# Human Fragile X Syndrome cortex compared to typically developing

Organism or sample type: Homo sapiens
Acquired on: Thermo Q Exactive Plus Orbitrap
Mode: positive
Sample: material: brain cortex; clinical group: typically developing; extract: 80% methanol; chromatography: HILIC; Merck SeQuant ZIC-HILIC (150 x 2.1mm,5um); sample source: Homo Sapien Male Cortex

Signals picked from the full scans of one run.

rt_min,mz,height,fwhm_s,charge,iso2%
5.58,215.154,1.0e6,16,-,-
5.61,113.108,1.9e6,16,-,-
5.61,104.053,1.4e6,7,-,-
5.63,118.082,1.2e6,16,-,-
5.63,162.076,1.0e6,11,-,-
5.65,150.058,2.0e7,7,-,-
5.65,130.050,1.9e6,11,-,-
5.68,193.155,3.3e6,16,1,-
5.70,139.123,1.8e6,36,-,-
5.70,155.154,1.3e6,17,-,-
5.70,198.087,1.2e6,20,1,-
5.72,86.097,5.4e7,11,1,-
5.72,133.105,5.5e6,9,-,-
5.72,175.071,3.5e6,7,-,-
5.72,88.076,2.1e6,14,-,-
5.72,537.169,1.3e6,20,1,-
5.75,219.097,5.1e6,16,1,-
5.75,118.091,1.8e6,20,1,-
5.75,118.083,1.4e6,17,-,-
5.75,156.042,1.4e6,13,-,-
5.77,150.058,7.0e7,7,-,-
5.77,102.055,1.5e6,9,-,-
5.80,118.086,2.1e8,23,1,-
5.80,119.090,1.2e7,23,1,-
5.80,130.050,4.0e6,19,1,-
5.80,157.079,1.3e6,11,-,-
5.80,239.106,1.0e6,16,-,-
5.80,184.060,9.5e5,17,-,-
5.82,171.149,3.3e6,57,-,-
5.82,235.165,2.3e6,13,1,-
5.84,269.088,9.2e6,20,1,-
5.84,559.150,4.8e6,24,1,5
5.84,248.149,3.0e6,24,1,-
5.84,84.045,9.3e5,19,-,-
5.87,150.058,9.3e7,13,1,5
5.87,247.092,6.1e6,23,1,2
5.87,291.070,5.6e6,31,-,-
5.87,175.071,5.4e6,14,1,-
5.87,307.044,3.2e6,31,1,8
5.87,141.066,9.4e5,23,-,-
5.89,133.032,3.8e7,19,1,4
5.89,104.053,1.2e7,19,1,-
5.89,151.062,5.3e6,17,1,5
5.89,134.035,2.0e6,17,1,7
5.89,473.178,1.9e6,16,1,6
5.91,102.055,1.8e6,13,-,-
5.91,123.055,1.7e6,95,-,-
5.91,232.129,9.8e5,33,-,-
5.94,132.081,1.0e6,19,-,-
5.96,188.071,4.8e7,20,1,-
5.96,205.097,2.5e7,20,1,1
5.96,146.060,2.8e6,20,1,-
5.96,159.092,1.4e6,17,1,-
5.96,144.081,1.3e6,19,1,-
5.99,118.066,1.5e6,13,1,-
6.01,113.108,2.2e6,16,-,-
6.01,130.159,1.2e6,59,-,-
6.03,88.076,2.5e6,21,-,-
6.03,251.069,1.8e6,22,1,-
6.08,161.092,2.2e6,24,1,-
6.08,201.087,1.8e6,20,1,-
6.08,171.113,1.5e6,140,-,-
6.11,194.048,7.8e6,23,1,5
6.11,176.038,7.3e6,19,1,5
6.11,112.051,1.8e6,9,-,-
6.11,139.123,1.6e6,12,-,-
6.11,157.079,1.4e6,9,-,-
6.11,112.022,9.1e5,22,-,-
6.13,114.066,3.6e6,27,-,-
6.13,158.027,3.0e6,20,1,5
6.15,88.076,2.6e6,23,-,-
6.15,113.108,2.3e6,13,-,-
6.15,246.108,1.5e6,20,1,-
6.15,100.051,9.2e5,13,-,-
6.18,282.120,2.6e6,19,1,-
6.18,146.027,1.0e6,39,-,-
6.20,244.079,1.7e6,26,1,-
6.23,204.087,3.2e6,26,1,-
6.23,112.051,3.0e6,14,-,-
6.23,138.055,2.4e6,23,-,-
6.23,186.076,1.7e6,24,1,-
6.25,72.081,5.2e6,6,-,-
6.25,224.128,1.7e6,54,1,-
6.25,139.050,1.1e6,20,-,-
6.25,222.097,9.9e5,24,-,-
6.35,187.108,1.8e7,29,1,-
6.35,191.103,3.5e6,29,1,-
6.37,170.092,1.5e7,10,-,-
6.37,212.095,1.4e7,125,-,-
6.37,203.139,3.1e6,44,1,-
6.37,227.114,2.5e6,40,1,-
6.39,114.066,2.9e6,13,-,-
6.39,104.071,2.7e6,24,1,-
6.44,72.081,3.0e7,9,-,-
6.47,288.203,2.6e6,24,1,-
6.47,130.086,2.4e6,10,-,-
6.49,170.092,2.1e7,10,1,1
6.49,124.087,3.6e6,19,1,-
6.51,267.059,9.8e5,17,-,-
6.54,234.077,9.6e5,83,-,-
6.56,72.081,5.2e7,11,1,-
6.56,119.090,5.3e6,17,1,-
6.56,73.085,2.8e6,17,-,-
6.56,130.086,2.5e6,9,1,-
6.56,221.113,1.3e6,32,1,-
6.58,118.086,9.1e7,17,1,-
6.58,260.197,4.4e6,20,1,-
6.58,217.118,4.0e6,32,-,-
6.58,270.145,1.8e6,33,1,-
6.58,269.111,9.4e5,31,1,-
6.61,70.066,7.7e6,7,-,-
6.61,310.176,6.0e6,40,1,2
6.61,257.124,2.6e6,34,1,-
6.63,72.081,5.5e7,14,-,-
6.66,246.108,1.3e6,19,1,-
6.70,116.071,2.6e8,9,-,-
6.73,247.129,3.8e6,33,-,-
6.75,136.076,2.9e6,7,-,-
6.75,241.154,2.2e6,26,-,-
6.78,152.057,3.4e6,20,1,-
6.78,284.099,1.8e6,20,1,-
6.78,306.081,1.4e6,21,1,-
6.80,189.123,2.6e6,23,1,-
6.80,116.075,2.5e6,20,1,21
6.80,198.089,2.3e6,19,1,-
6.85,116.071,3.6e8,9,1,-
6.85,70.066,2.5e7,14,1,-
6.87,117.074,2.1e7,21,1,1
6.87,163.054,3.8e6,11,-,-
6.89,119.049,3.0e6,7,-,-
6.89,91.055,2.4e6,7,-,-
6.89,104.107,1.0e6,9,-,-
6.92,206.102,1.8e6,29,1,-
6.92,116.076,1.0e6,13,-,-
6.94,261.144,2.2e6,39,-,-
7.01,182.081,4.8e7,17,1,-
7.01,136.076,1.9e7,17,1,-
7.01,165.055,1.6e7,17,1,-
7.01,229.155,1.2e7,20,1,-
7.01,117.074,1.0e7,6,-,-
7.01,123.044,7.4e6,17,1,-
7.01,213.098,4.6e6,27,1,-
7.01,163.053,4.5e6,9,1,6
7.01,147.044,4.1e6,19,1,-
7.01,218.113,2.8e6,23,1,-
7.01,95.050,1.6e6,11,1,-
7.04,119.049,4.8e6,13,1,-
7.04,91.055,3.4e6,13,1,-
7.04,132.102,2.4e6,11,-,-
7.04,240.095,1.5e6,19,1,-
7.04,118.065,9.3e5,20,1,-
7.06,199.069,1.1e6,26,-,-
7.09,177.087,2.2e6,33,1,-
7.11,163.053,4.2e6,19,-,-
7.11,175.058,1.4e6,13,-,-
7.13,74.097,4.1e6,111,1,-
7.13,157.080,2.6e6,6,-,-
7.13,111.092,2.4e6,6,-,-
7.13,86.097,1.5e6,11,-,-
7.13,155.154,1.5e6,6,-,-
7.13,139.123,1.5e6,75,1,-
7.13,185.111,9.5e5,9,-,-
7.13,215.154,9.3e5,9,-,-
7.16,284.135,1.3e6,33,1,-
7.16,122.081,1.2e6,16,-,-
7.18,162.112,2.4e8,19,1,1
7.18,385.128,8.1e6,17,1,4
7.18,88.076,2.3e6,10,-,-
7.20,146.118,1.2e7,19,1,-
7.20,160.133,5.5e6,20,1,7
7.20,248.124,2.7e6,32,1,-
7.23,162.107,1.4e6,19,-,-
7.25,173.092,9.1e6,14,1,-
7.25,274.187,5.1e6,22,1,-
7.25,213.123,2.8e6,32,1,-
7.30,244.129,5.2e6,22,1,1
7.30,88.076,2.7e6,36,-,-
7.35,243.109,3.2e6,26,1,-
7.35,166.053,1.6e6,14,1,5
7.37,207.098,1.7e6,30,-,-
7.40,246.181,4.9e6,20,1,-
7.40,276.144,9.7e5,17,1,-
7.42,104.071,2.1e6,33,-,-
7.44,203.053,2.4e6,19,1,-
7.47,203.103,4.5e6,20,1,-
7.47,98.985,1.5e6,125,-,-
7.49,262.128,3.4e6,19,1,-
7.49,247.058,3.1e6,14,1,-
7.52,132.102,2.3e6,37,-,-
7.52,86.097,1.4e6,30,-,-
7.54,270.120,2.2e6,22,1,-
7.59,254.069,1.7e6,17,1,5
7.61,234.108,2.3e6,23,1,13
7.61,275.135,2.0e6,22,1,-
7.61,204.098,2.0e6,26,-,-
7.61,122.027,1.9e6,17,-,-
7.64,205.068,1.8e7,14,1,1
7.64,104.107,2.3e6,6,-,-
7.64,186.087,1.3e6,20,1,-
7.64,255.145,1.1e6,17,1,-
7.66,156.077,2.2e6,6,-,-
7.66,233.063,1.9e6,17,1,-
7.66,187.071,1.4e6,22,1,-
7.66,163.071,1.4e6,20,-,-
7.66,230.113,1.2e6,22,1,-
7.68,118.086,6.8e6,13,-,-
7.68,183.086,1.4e6,14,1,-
7.71,260.171,4.1e6,19,1,-
7.71,74.097,3.3e6,13,-,-
7.71,110.072,2.5e6,6,-,-
7.71,233.113,1.7e6,21,-,-
7.73,247.140,5.1e6,17,1,-
7.73,123.055,1.5e6,32,-,-
7.73,191.103,1.2e6,13,1,-
7.76,156.077,1.3e7,7,-,-
7.76,74.061,1.6e6,6,-,-
7.76,102.055,1.5e6,7,-,-
7.78,296.066,9.2e5,23,-,-
7.80,280.092,5.3e6,17,-,-
7.80,176.092,2.1e6,16,1,-
7.80,86.097,1.4e6,13,-,-
7.80,290.134,9.6e5,17,-,-
7.83,90.055,6.6e6,6,-,-
7.83,274.092,2.8e6,17,1,-
7.83,292.102,1.5e6,14,1,-
7.85,120.066,1.2e7,9,-,-
7.85,310.113,1.8e6,14,-,-
7.85,258.128,1.1e6,18,-,-
7.88,110.072,1.1e7,10,1,-
7.88,336.087,3.6e6,14,1,4
7.88,132.102,1.5e6,9,-,-
7.88,259.107,1.5e6,20,-,-
7.88,125.000,9.8e5,20,-,-
7.90,258.110,4.5e8,21,1,1
7.90,156.077,3.3e7,13,1,-
7.90,104.107,1.4e7,13,1,-
7.90,118.086,6.4e6,16,-,-
7.90,74.061,3.7e6,14,-,-
7.90,102.055,3.6e6,9,-,-
7.92,184.073,2.4e6,21,-,-
7.95,133.080,7.0e7,13,-,-
7.95,133.074,1.4e7,7,-,-
7.95,515.213,6.2e6,13,1,4
7.95,362.083,1.7e6,18,-,-
7.95,284.106,1.5e6,17,-,-
7.97,110.072,1.0e7,7,-,-
7.97,348.070,1.6e6,30,-,-
7.97,132.058,1.4e6,14,-,-
7.99,104.107,1.2e7,10,-,-
7.99,389.179,1.1e7,14,1,-
8.04,132.071,1.4e7,7,-,-
8.06,133.074,1.9e7,7,-,-
8.06,132.067,2.8e6,11,-,-
8.09,132.093,3.5e6,14,-,-
8.11,132.063,3.3e6,9,-,-
8.11,132.028,1.9e6,13,-,-
8.11,132.127,1.6e6,30,-,-
8.14,263.146,2.6e7,20,1,1
8.14,132.068,3.9e6,18,-,-
8.14,132.088,2.8e6,13,-,-
8.16,86.097,1.4e6,23,-,-
8.16,115.051,1.2e6,23,-,-
8.18,132.077,1.8e9,28,1,-
8.21,90.055,4.3e7,28,1,-
8.21,147.076,1.3e7,6,-,-
8.23,132.073,1.5e7,16,-,-
8.23,129.066,1.2e7,11,-,-
8.23,84.045,5.7e6,6,-,-
8.23,132.088,2.3e6,16,-,-
8.25,132.092,3.5e6,17,-,-
8.25,664.115,9.6e5,28,-,-
8.28,114.066,1.8e7,28,-,-
8.28,132.085,3.6e6,17,-,-
8.28,132.027,1.8e6,14,-,-
8.28,134.077,1.1e6,27,-,-
8.30,118.086,4.1e6,17,-,-
8.30,132.101,1.2e6,8,-,-
8.32,132.060,2.9e6,11,-,-
8.32,132.095,1.8e6,18,-,-
8.35,126.022,3.6e6,4,-,-
8.35,361.164,1.2e6,11,-,-
8.37,84.045,3.6e7,7,1,-
8.37,129.066,2.5e7,11,1,-
8.37,83.061,3.6e6,10,-,-
8.37,186.106,1.3e6,14,-,-
8.37,203.223,9.6e5,20,-,-
8.39,230.096,6.4e6,14,1,4
8.39,169.058,1.6e6,13,-,-
8.42,147.076,2.0e8,8,1,1
8.42,130.054,1.1e6,13,-,-
8.44,84.045,4.6e7,13,1,-
8.44,148.080,1.1e7,16,1,-
8.44,131.053,1.1e7,14,1,-
8.44,156.077,8.3e6,25,-,-
8.44,101.071,4.5e6,16,-,-
8.44,148.073,1.7e6,13,-,-
8.47,130.050,1.9e8,16,1,1
8.47,87.045,4.7e6,6,-,-
8.47,133.061,4.5e6,13,1,-
8.47,110.072,3.2e6,27,1,-
8.47,132.073,2.6e6,6,-,-
8.47,146.092,2.4e6,14,-,-
8.47,261.144,1.3e6,20,1,-
8.47,147.072,1.2e6,10,-,-
8.51,126.022,2.1e7,16,1,5
8.51,172.060,1.4e6,18,-,-
8.54,102.055,2.4e6,13,-,-
8.56,118.086,5.5e6,6,-,-
8.56,190.071,4.6e6,16,1,-
8.56,134.045,2.6e6,6,-,-
8.56,256.093,2.2e6,18,1,-
8.58,104.071,5.4e7,7,-,-
8.58,86.061,1.8e7,7,-,-
8.58,264.119,5.7e6,18,1,2
8.58,133.080,4.9e6,8,-,-
8.58,88.076,2.4e6,30,-,-
8.61,148.060,4.4e7,7,-,-
8.61,125.000,1.0e6,10,-,-
8.63,118.086,6.0e6,17,-,-
8.63,104.107,2.0e6,6,-,-
8.68,308.091,2.2e7,23,1,5
8.68,105.074,3.5e6,18,1,-
8.70,104.071,7.8e7,14,1,-
8.70,87.045,3.3e7,21,1,1
8.70,86.061,2.8e7,16,1,-
8.70,106.050,2.5e6,10,-,-
8.70,384.115,9.8e5,23,-,-
8.73,87.045,3.2e7,11,1,1
8.73,102.055,5.5e6,8,-,-
8.73,399.144,2.1e6,17,1,-
8.75,134.045,8.8e6,11,-,-
8.77,185.071,1.4e6,14,-,-
8.77,217.066,9.4e5,18,-,-
8.80,184.067,3.8e6,18,-,-
8.80,399.129,1.1e6,17,-,-
8.82,367.139,1.0e7,16,1,2
8.84,216.063,1.7e7,21,-,-
8.84,198.053,2.8e6,21,1,-
8.84,125.000,2.6e6,21,-,-
8.87,184.073,4.8e8,21,1,1
8.87,84.045,2.8e7,13,-,-
8.87,158.045,9.8e6,25,-,-
8.87,98.985,2.3e6,45,-,-
8.87,185.071,1.9e6,13,-,-
8.89,262.050,6.5e6,28,1,-
8.89,106.050,4.6e6,18,1,-
8.89,86.097,2.7e6,21,-,-
8.89,178.123,1.6e6,31,1,-
8.89,246.156,1.6e6,31,-,-
8.89,150.065,1.2e6,20,-,-
8.91,114.066,2.2e6,6,-,-
8.91,116.034,2.0e6,13,-,-
8.91,206.055,1.4e6,24,-,-
8.91,184.062,1.3e6,25,-,-
8.91,238.045,1.2e6,23,-,-
8.94,149.064,8.0e6,24,1,-
8.96,148.060,1.4e8,24,1,-
8.96,130.050,5.2e7,23,-,-
8.96,134.045,2.1e7,26,-,-
8.96,176.055,1.8e7,25,1,1
8.96,102.055,1.0e7,20,-,-
8.96,88.040,6.0e6,28,-,-
8.96,198.037,1.5e6,17,-,-
8.98,118.086,5.0e6,10,-,-
8.98,218.150,2.7e6,18,1,-
8.98,201.087,2.4e6,18,-,-
8.98,276.166,1.5e6,25,-,-
9.01,116.034,2.5e6,17,-,-
9.03,285.119,2.0e6,28,1,-
9.03,205.082,9.8e5,47,-,-
9.05,156.077,3.7e7,18,1,1
9.05,159.076,1.9e7,17,1,1
9.05,176.103,1.8e7,16,1,-
9.05,241.129,1.7e7,16,1,1
9.05,110.072,1.1e7,18,1,-
9.05,223.119,2.6e6,17,1,-
9.05,113.071,1.9e6,17,-,-
9.08,248.160,2.9e6,18,1,-
9.08,219.097,2.3e6,17,1,-
9.10,489.114,2.0e6,18,-,-
9.13,271.104,2.3e6,17,1,-
9.15,74.024,1.2e6,21,-,-
9.17,118.087,5.9e6,45,-,-
9.17,249.108,2.7e6,19,1,-
9.22,275.053,1.2e6,17,-,-
9.24,245.113,8.4e6,22,1,1
9.24,232.129,7.9e6,17,1,-
9.27,276.119,4.4e6,25,1,-
9.27,192.033,1.3e6,22,1,-
9.27,303.177,1.2e6,16,1,-
9.32,275.171,2.5e6,14,1,-
9.34,159.149,9.1e5,23,1,-
9.39,262.151,1.5e6,12,1,-
9.39,234.145,9.8e5,20,1,-
9.46,175.083,3.6e6,16,1,-
9.46,176.067,2.8e6,19,1,-
9.46,231.098,2.7e6,27,1,-
9.46,262.103,2.6e6,35,1,-
9.49,241.031,2.9e6,17,1,-
9.56,142.026,5.1e6,19,1,-
